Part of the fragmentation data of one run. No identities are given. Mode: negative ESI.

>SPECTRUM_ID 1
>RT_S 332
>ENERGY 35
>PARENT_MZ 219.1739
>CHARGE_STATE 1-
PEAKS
219.2734 = 1
219.2488 = 1
219.2172 = 1
219.2109 = 1
219.1740 = 100
219.1393 = 1
219.0901 = 1
//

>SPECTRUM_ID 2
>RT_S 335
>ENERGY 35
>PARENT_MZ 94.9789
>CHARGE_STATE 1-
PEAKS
94.9789 = 81
76.9684 = 100
//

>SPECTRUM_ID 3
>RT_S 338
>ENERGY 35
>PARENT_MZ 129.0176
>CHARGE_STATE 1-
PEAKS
129.0175 = 9
85.0279 = 17
83.0121 = 5
71.0123 = 4
68.9941 = 18
67.0173 = 100
58.9923 = 18
57.0331 = 37
55.0175 = 3
//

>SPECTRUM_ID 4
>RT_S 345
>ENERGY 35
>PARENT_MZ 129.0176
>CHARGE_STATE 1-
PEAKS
114.0185 = 5
112.1380 = 4
102.0178 = 26
88.0387 = 100
87.0435 = 15
84.0074 = 5
72.0075 = 5
70.0283 = 28
59.0235 = 5
59.0123 = 6
//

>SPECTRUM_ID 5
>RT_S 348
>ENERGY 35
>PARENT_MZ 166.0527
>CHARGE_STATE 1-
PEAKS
166.0526 = 100
122.9657 = 1
80.9636 = 3
79.9557 = 37
79.9342 = 1
68.9942 = 4
//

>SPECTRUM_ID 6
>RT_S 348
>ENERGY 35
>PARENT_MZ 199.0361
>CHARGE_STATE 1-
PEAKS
199.0360 = 100
146.9856 = 2
128.9951 = 16
80.9730 = 30
78.9574 = 2
68.9942 = 4
62.9625 = 100
58.9924 = 3
//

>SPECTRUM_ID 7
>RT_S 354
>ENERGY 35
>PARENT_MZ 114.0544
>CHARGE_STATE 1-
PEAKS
114.0544 = 100
86.0233 = 1
71.0121 = 2
66.0334 = 2
//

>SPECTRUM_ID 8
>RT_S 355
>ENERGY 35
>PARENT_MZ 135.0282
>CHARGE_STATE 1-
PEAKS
135.0280 = 69
117.0175 = 10
109.9404 = 3
89.0227 = 4
87.0070 = 1
76.0105 = 4
75.0071 = 100
72.9915 = 15
71.0123 = 3
59.0122 = 4
//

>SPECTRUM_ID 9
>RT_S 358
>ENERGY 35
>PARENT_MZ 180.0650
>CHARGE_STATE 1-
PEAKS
180.0649 = 95
164.0413 = 4
163.0946 = 1
163.0383 = 100
162.9875 = 1
162.0543 = 3
136.0744 = 2
136.0466 = 3
135.0433 = 2
134.0594 = 2
120.0518 = 2
119.0837 = 1
119.0485 = 59
108.0197 = 2
107.0482 = 3
106.0405 = 2
93.0329 = 24
74.0228 = 2
72.0075 = 33
//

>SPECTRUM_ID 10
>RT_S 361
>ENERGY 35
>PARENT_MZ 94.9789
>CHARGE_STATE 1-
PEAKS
94.9789 = 79
76.9684 = 100
//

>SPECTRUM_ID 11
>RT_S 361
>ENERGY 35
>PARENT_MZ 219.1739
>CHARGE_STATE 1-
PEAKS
219.1741 = 100
135.0280 = 1
114.0544 = 1
//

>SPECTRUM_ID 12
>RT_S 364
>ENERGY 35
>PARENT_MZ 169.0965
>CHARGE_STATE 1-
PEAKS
169.0965 = 100
153.0908 = 2
142.1219 = 7
142.0860 = 2
126.0015 = 3
125.0951 = 7
125.0591 = 6
81.9514 = 4
71.0121 = 5
66.0328 = 2
//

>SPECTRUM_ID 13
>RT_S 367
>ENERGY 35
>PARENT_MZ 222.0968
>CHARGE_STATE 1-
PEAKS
130.0492 = 10
101.0227 = 37
87.0071 = 7
86.0597 = 1
83.0120 = 4
73.0279 = 40
71.0123 = 12
60.9915 = 100
59.9837 = 9
59.0123 = 9
57.0330 = 9
//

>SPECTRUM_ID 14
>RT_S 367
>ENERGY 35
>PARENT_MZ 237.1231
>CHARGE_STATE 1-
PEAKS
237.1232 = 100
202.1273 = 1
193.1330 = 14
193.1168 = 2
166.0527 = 44
150.1279 = 1
149.0593 = 1
114.0544 = 5
89.9999 = 1
//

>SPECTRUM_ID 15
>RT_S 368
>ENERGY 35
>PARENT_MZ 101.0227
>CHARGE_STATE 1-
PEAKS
101.0224 = 4
99.0412 = 6
83.0121 = 4
73.0279 = 6
71.0123 = 3
60.9916 = 53
57.0331 = 5
56.9943 = 100
//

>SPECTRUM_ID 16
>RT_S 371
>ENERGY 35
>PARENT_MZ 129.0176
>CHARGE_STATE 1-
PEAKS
129.0175 = 10
102.0818 = 4
85.0278 = 74
83.0487 = 3
68.9942 = 82
67.0173 = 48
59.0124 = 5
58.9923 = 100
58.0282 = 4
57.0331 = 18
//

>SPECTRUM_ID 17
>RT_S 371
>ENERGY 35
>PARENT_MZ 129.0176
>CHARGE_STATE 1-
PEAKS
114.0180 = 80
88.0387 = 100
87.0435 = 30
86.0229 = 12
85.0276 = 14
83.9958 = 9
72.9914 = 18
70.0283 = 29
57.9659 = 10
//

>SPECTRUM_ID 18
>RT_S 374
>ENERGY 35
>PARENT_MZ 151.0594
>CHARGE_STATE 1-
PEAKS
142.8354 = 33
142.8244 = 36
122.0357 = 100
90.0262 = 51
78.9575 = 37
72.0154 = 30
52.0628 = 26
//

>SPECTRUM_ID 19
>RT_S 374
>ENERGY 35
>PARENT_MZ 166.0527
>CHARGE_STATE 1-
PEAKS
166.0526 = 100
124.0137 = 1
124.0055 = 1
80.9636 = 3
79.9557 = 34
79.9349 = 1
68.9941 = 5
//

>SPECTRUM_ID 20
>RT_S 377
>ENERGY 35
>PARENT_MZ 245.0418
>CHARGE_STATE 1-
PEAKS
245.0418 = 49
171.0047 = 48
153.0466 = 1
153.0144 = 1
152.9942 = 100
152.9677 = 1
129.1014 = 2
116.0699 = 1
96.9680 = 3
78.9574 = 33
60.9915 = 4
//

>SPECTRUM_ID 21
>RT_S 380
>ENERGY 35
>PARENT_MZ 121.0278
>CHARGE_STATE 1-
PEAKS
121.0278 = 100
94.9913 = 2
93.0329 = 15
61.9916 = 1
//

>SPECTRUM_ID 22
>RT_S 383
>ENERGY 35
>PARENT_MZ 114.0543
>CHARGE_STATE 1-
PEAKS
114.0544 = 100
83.1039 = 1
71.0486 = 2
71.0122 = 22
68.9942 = 2
66.0333 = 2
61.0633 = 1
59.0122 = 1
//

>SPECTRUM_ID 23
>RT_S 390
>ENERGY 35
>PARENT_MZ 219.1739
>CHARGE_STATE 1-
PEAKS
219.1740 = 100
135.0279 = 1
60.9916 = 2
//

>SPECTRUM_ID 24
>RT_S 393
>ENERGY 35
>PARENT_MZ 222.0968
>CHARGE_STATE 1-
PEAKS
192.9232 = 2
165.0373 = 3
130.1287 = 2
130.0489 = 10
101.0227 = 29
92.0331 = 2
89.0692 = 2
87.0070 = 7
83.0121 = 4
73.0279 = 35
71.0123 = 12
60.9915 = 100
59.9838 = 11
59.0122 = 8
57.0331 = 10
//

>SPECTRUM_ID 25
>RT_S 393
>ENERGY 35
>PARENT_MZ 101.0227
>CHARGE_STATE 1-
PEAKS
101.0227 = 4
99.0411 = 5
94.9306 = 3
73.0278 = 4
71.0125 = 5
67.9844 = 3
67.9132 = 3
60.9916 = 52
57.0332 = 3
56.9943 = 100
55.0174 = 3
//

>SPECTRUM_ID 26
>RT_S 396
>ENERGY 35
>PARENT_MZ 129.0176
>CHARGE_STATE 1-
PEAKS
129.0175 = 18
114.1161 = 1
86.0312 = 1
85.0641 = 1
85.0499 = 1
85.0279 = 100
85.0077 = 2
83.0118 = 2
76.9604 = 1
71.0123 = 2
68.9941 = 13
67.0173 = 41
58.9923 = 15
57.0331 = 16
//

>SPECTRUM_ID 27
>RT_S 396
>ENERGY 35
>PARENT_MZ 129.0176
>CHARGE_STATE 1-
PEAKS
105.9924 = 20
95.9734 = 22
88.0387 = 48
87.0548 = 40
87.0434 = 100
87.0321 = 27
74.0230 = 73
61.0255 = 20
//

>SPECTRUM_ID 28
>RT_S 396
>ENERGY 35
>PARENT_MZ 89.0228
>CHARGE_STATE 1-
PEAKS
89.0228 = 100
82.0313 = 2
73.0099 = 2
72.9914 = 3
71.0123 = 7
59.0123 = 6
//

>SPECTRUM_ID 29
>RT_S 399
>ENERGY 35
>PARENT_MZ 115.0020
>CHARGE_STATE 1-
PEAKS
115.0020 = 10
72.0156 = 2
71.0486 = 2
71.0122 = 100
68.9941 = 2
//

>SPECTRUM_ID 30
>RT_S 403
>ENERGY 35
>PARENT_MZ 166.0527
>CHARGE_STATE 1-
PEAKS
166.0526 = 100
124.0133 = 1
80.9635 = 3
79.9759 = 1
79.9557 = 35
75.0071 = 1
68.9941 = 6
//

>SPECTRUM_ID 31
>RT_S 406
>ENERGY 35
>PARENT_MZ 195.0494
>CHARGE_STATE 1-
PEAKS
195.0493 = 74
177.0388 = 26
160.8990 = 1
160.8674 = 1
160.8404 = 100
159.0282 = 4
158.8450 = 2
141.0176 = 5
131.0330 = 1
129.0175 = 21
113.0223 = 1
111.0073 = 3
101.0227 = 3
99.0070 = 4
89.0228 = 17
87.0071 = 12
85.0278 = 4
83.0120 = 1
75.0071 = 93
72.9914 = 6
71.0122 = 9
59.0123 = 12
57.0331 = 3
//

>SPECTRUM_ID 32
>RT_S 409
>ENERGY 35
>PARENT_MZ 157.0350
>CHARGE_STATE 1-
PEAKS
157.0353 = 7
140.0079 = 4
132.0134 = 3
118.0494 = 10
114.0293 = 80
113.0592 = 25
112.0363 = 8
98.9718 = 3
97.0027 = 100
96.9773 = 3
96.9678 = 3
95.0485 = 3
90.9697 = 5
72.0072 = 3
71.0234 = 8
70.0283 = 6
//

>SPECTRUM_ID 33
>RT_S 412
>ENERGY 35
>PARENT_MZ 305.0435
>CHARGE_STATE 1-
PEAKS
290.1682 = 2
179.0446 = 3
160.0063 = 4
143.0443 = 13
128.0342 = 6
126.0018 = 3
124.0056 = 100
118.0493 = 73
99.0547 = 2
94.9233 = 12
79.9557 = 5
74.0233 = 10
72.0077 = 9
72.0039 = 2
63.0008 = 2
//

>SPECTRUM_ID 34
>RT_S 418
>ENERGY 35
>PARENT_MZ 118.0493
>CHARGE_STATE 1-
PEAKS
118.0492 = 39
89.0412 = 2
75.0265 = 1
74.0231 = 100
73.0107 = 1
72.0075 = 94
71.0123 = 5
59.0123 = 6
//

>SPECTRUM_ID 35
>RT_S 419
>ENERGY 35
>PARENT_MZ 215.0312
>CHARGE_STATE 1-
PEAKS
210.0524 = 32
197.0825 = 34
171.1019 = 35
153.0540 = 35
89.0231 = 100
87.0072 = 90
83.0483 = 23
71.0124 = 47
69.9052 = 28
59.0124 = 56
58.9944 = 23
//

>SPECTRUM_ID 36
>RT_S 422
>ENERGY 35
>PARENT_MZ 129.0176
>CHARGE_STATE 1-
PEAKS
129.0174 = 17
111.0437 = 4
88.0388 = 20
85.0642 = 5
85.0278 = 100
84.0436 = 7
71.0123 = 8
68.9941 = 86
68.0490 = 5
67.0173 = 30
58.9923 = 90
57.0331 = 13
//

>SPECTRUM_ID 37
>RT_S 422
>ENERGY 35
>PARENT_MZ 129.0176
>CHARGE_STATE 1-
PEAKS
88.0388 = 28
87.0435 = 100
85.0278 = 63
77.0037 = 21
74.0230 = 28
73.0277 = 21
71.0122 = 19
57.0540 = 15
//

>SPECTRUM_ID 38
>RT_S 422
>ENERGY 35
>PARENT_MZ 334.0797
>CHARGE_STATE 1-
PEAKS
124.0443 = 1
124.0056 = 100
123.9720 = 1
79.9556 = 4
//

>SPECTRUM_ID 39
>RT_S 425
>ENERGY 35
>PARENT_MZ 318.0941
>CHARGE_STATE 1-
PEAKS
256.0942 = 3
226.0472 = 10
197.0204 = 26
182.0570 = 12
181.0255 = 6
171.0573 = 1
171.0047 = 100
170.9442 = 1
167.0098 = 3
152.9942 = 25
151.0145 = 2
150.9784 = 1
128.0334 = 1
124.9991 = 36
122.9834 = 4
96.9679 = 9
78.9574 = 47
60.9915 = 23
//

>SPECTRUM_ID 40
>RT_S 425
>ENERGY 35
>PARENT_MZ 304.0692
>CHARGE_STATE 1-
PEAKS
124.0393 = 1
124.0056 = 100
123.9667 = 2
118.0492 = 1
79.9556 = 7
//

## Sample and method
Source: Mus musculus
Mass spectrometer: Thermo Q Exactive Orbitrap
Preparation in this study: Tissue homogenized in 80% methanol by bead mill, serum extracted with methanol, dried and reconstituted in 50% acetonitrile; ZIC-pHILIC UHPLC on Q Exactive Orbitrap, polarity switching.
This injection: time: embryonic day 12; material: fetal heart; treatment: 13C-glucose infusion of dam for 3 hours; health: diabetic pregnancy (hyperglycemic); genotype: Akita diabetic dam
Project: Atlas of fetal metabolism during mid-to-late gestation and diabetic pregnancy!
